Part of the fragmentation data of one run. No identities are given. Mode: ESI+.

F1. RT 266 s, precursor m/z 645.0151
126.092[512], 180.102[686], 210.108[400], 293.187[323], 305.183[533], 332.122[297], 433.201[302], 472.246[379], 491.182[318], 491.534[297], 518.236[302], 555.253[338], 571.129[307], 601.304[333], 606.126[292], 607.134[338], 608.313[297], 630.283[359], 642.227[353], 642.276[999], 643.263[901], 645.012[543]

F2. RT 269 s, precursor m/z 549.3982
180.099[236], 205.101[54], 225.159[59], 254.089[57], 270.082[67], 300.180[74], 345.127[58], 366.079[77], 422.096[81], 422.241[65], 439.139[56], 443.207[66], 526.234[57], 531.396[225], 532.392[166], 535.371[56], 546.230[66], 547.355[139], 549.400[999]

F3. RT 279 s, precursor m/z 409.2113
105.067[39], 126.088[39], 132.039[39], 134.058[67], 134.094[34], 135.117[33], 136.072[64], 148.075[118], 149.046[79], 149.082[335], 150.053[156], 151.075[155], 162.053[114], 163.061[190], 163.099[92], 164.069[589], 165.089[105], 176.069[109], 177.080[284], 187.098[34], 191.099[71], 203.092[35], 204.101[37], 217.106[44], 218.120[60], 228.118[34], 229.094[44], 260.162[168], 261.164[75], 271.141[42], 339.146[176], 340.150[52], 351.138[36], 366.154[154], 381.210[70], 409.213[999]

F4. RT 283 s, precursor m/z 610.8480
124.079[62], 126.086[41], 133.085[139], 146.092[50], 180.100[999], 291.177[49], 293.179[51], 305.187[362]

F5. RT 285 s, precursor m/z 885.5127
99.040[67], 127.071[53], 155.070[92], 156.073[62], 159.063[68], 180.100[57], 202.996[48], 239.084[69], 283.239[52], 426.135[62], 439.188[53], 468.249[115], 553.210[56], 586.233[50], 591.310[52], 593.336[155], 594.333[96], 595.354[52], 693.823[48], 760.423[68], 761.426[85], 838.305[51], 855.348[48], 881.509[54], 882.431[47], 883.421[49], 883.491[267], 885.513[999]

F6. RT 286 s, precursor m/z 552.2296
133.086[66], 177.112[58], 215.179[46], 357.278[42], 395.226[588], 396.229[150], 413.235[999], 414.239[244], 415.242[58], 431.248[339], 432.248[122], 433.260[45], 493.194[780], 494.196[283], 495.193[61], 511.206[474], 512.207[166], 513.206[50]

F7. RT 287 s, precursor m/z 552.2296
73.027[47], 89.058[233], 124.080[67], 133.085[220], 146.092[57], 147.114[56], 168.106[53], 174.072[54], 177.110[157], 188.101[51], 201.162[48], 215.179[58], 221.137[48], 337.165[48], 393.210[74], 395.225[715], 396.230[170], 411.220[127], 413.236[999], 414.238[259], 415.245[63], 431.246[430], 432.247[139], 481.265[50], 493.194[993], 494.197[227], 495.197[101], 511.204[686], 512.208[270], 513.199[70], 527.204[61], 549.277[51], 549.331[68], 549.401[723], 550.339[56], 550.405[225]

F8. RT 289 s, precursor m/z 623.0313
269.935[33], 289.940[39], 351.960[36], 353.956[37], 393.970[103], 413.981[104], 415.973[75], 455.990[97], 457.981[57], 475.992[107], 477.990[270], 478.988[34], 540.007[699], 541.008[95], 558.015[234], 623.032[999]

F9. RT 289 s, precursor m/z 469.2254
81.071[62], 95.083[76], 99.046[82], 121.099[161], 133.099[56], 134.104[80], 138.091[56], 139.073[73], 149.097[63], 161.131[59], 177.125[69], 180.102[86], 181.118[72], 197.134[80], 213.170[53], 218.083[96], 253.190[85], 281.132[73], 345.123[70], 353.245[152], 369.244[77], 371.259[999], 372.259[399], 467.290[91], 467.325[62], 469.222[64]

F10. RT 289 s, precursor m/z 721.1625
87.041[138], 89.058[331], 102.067[215], 117.089[72], 124.079[240], 133.085[999], 134.088[110], 144.077[161], 146.094[168], 155.097[198], 166.090[158], 168.107[103], 175.095[64], 177.111[340], 180.105[56], 190.098[64], 190.120[104], 199.122[117], 210.118[95], 221.137[215], 232.128[91], 254.139[107], 265.159[104], 276.153[57], 293.188[70], 298.165[57], 371.223[58], 415.254[66], 424.826[62], 481.259[57], 643.277[70], 705.220[62], 718.259[63], 718.314[73], 719.320[58], 719.394[107]

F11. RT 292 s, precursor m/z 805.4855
148.112[122], 180.101[494], 181.105[81], 209.128[315], 210.129[46], 293.184[101], 305.185[646], 306.188[143], 388.228[44], 501.306[320], 502.314[91], 503.317[50], 513.307[999], 514.309[333], 515.311[62], 597.361[46]

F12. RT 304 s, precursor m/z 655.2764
80.054[125], 89.058[370], 117.087[118], 124.080[150], 133.085[409], 146.092[84], 166.086[78], 175.097[98], 177.109[103], 178.113[61], 188.101[69], 199.095[63], 210.113[65], 232.126[52], 237.876[60], 463.250[71], 477.241[70], 510.221[61], 569.306[61], 612.313[59], 653.240[76], 655.267[999]

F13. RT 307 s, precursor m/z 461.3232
177.141[28], 331.297[28], 461.323[999]

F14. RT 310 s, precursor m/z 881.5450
355.261[88], 357.276[999], 358.280[245], 373.270[210], 374.275[50], 375.283[76], 391.284[51], 397.260[47]

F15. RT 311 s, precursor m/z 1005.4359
155.069[57], 262.888[58], 397.274[57], 517.219[50], 631.152[999], 632.150[135], 633.147[114], 649.152[59], 1005.424[69]

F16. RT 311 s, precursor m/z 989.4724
99.046[41], 155.068[179], 180.099[44], 191.086[47], 357.276[56], 397.264[114], 398.268[91], 499.203[54], 517.218[999], 518.225[272], 519.225[82], 530.219[65], 535.229[242], 548.291[41], 615.174[73], 793.269[41], 887.485[103], 888.485[109], 909.512[318], 910.514[118], 911.513[66]

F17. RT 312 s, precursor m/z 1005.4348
142.939[55], 155.068[136], 213.157[76], 235.118[69], 262.886[85], 281.216[55], 397.275[112], 530.220[77], 631.156[999], 632.149[366], 633.144[108], 827.681[52], 886.506[61], 946.452[66], 1001.464[89], 1005.427[144]

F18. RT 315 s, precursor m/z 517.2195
106.062[56], 109.098[76], 128.106[119], 142.938[999], 144.934[75], 145.132[285], 146.136[115], 160.946[59], 161.133[57], 201.164[85], 227.176[59], 330.129[64], 357.285[54], 397.272[164], 438.950[55], 453.259[70], 483.392[442], 484.398[118], 501.401[62], 515.330[71]

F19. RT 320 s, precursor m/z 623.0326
290.925[43], 331.954[83], 351.958[85], 393.970[170], 413.978[78], 415.972[80], 455.988[127], 457.983[71], 475.993[165], 477.988[351], 478.992[65], 540.006[861], 541.009[121], 558.016[286], 559.026[42], 623.033[999]

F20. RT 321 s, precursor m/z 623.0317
289.942[47], 331.953[73], 351.961[43], 393.974[135], 413.975[85], 415.976[77], 455.987[119], 475.994[114], 477.989[220], 478.990[45], 540.005[832], 541.011[123], 558.017[285], 559.017[41], 623.032[999]

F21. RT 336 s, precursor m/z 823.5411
357.278[200], 358.280[115], 409.218[48], 413.234[253], 414.232[62], 431.195[999], 431.247[357], 432.196[288], 432.250[85], 433.197[59], 435.239[53], 437.264[85], 449.254[154], 450.261[41], 541.397[42], 601.389[45], 757.518[51], 787.520[74], 805.532[404], 806.539[232], 823.539[818]

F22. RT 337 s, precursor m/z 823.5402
161.130[13], 357.279[57], 358.277[21], 359.297[13], 399.326[26], 413.231[35], 414.235[14], 415.286[29], 429.257[14], 431.193[314], 431.248[134], 432.196[76], 432.257[25], 433.199[16], 433.244[14], 437.263[36], 449.256[78], 452.253[13], 467.272[25], 602.377[13], 618.381[16], 787.531[25], 788.538[18], 805.530[230], 806.533[127], 807.546[45], 823.542[999]

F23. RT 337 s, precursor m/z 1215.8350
823.541[999], 824.545[478], 825.547[178], 841.554[48], 1215.838[195]

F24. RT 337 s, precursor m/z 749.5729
181.121[43], 243.211[48], 339.267[59], 357.278[999], 358.280[272], 373.223[107]

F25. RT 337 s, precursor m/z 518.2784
145.131[49], 395.225[196], 396.233[41], 413.236[628], 414.239[187], 431.247[999], 432.250[299], 433.253[66], 449.256[944], 450.262[181], 467.267[524], 468.272[108], 483.392[42], 495.263[120]

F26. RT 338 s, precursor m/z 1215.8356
823.540[999], 824.544[435], 825.547[149], 1215.836[143]

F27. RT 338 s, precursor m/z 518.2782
262.253[47], 395.223[159], 396.229[57], 413.237[738], 414.241[150], 431.247[999], 432.249[296], 449.257[841], 450.261[192], 451.261[47], 467.264[543], 468.272[183], 477.253[73], 495.259[108]

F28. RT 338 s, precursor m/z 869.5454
437.264[68], 473.239[86], 823.540[999], 824.544[587], 825.547[181]

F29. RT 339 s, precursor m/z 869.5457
437.266[95], 438.265[48], 473.242[92], 473.321[74], 821.524[133], 822.534[96], 823.540[999], 824.545[668], 825.547[212], 826.561[81]

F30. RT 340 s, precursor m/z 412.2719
107.085[101], 121.098[70], 135.115[78], 161.136[105], 175.110[43], 175.148[47], 193.123[51], 215.183[49], 243.209[127], 247.169[56], 249.187[41], 261.181[103], 275.198[100], 289.114[43], 310.261[46], 339.273[41], 357.277[999], 358.285[67], 392.243[62], 392.751[82], 395.219[76], 401.246[77], 401.749[78]

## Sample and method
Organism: Homo sapiens
MS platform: maXis
Preparation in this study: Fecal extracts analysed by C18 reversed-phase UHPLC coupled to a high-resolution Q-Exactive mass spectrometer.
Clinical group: Crohn's disease
Material: feces
Data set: IBD Severity Part 2 Human Samples
MassIVE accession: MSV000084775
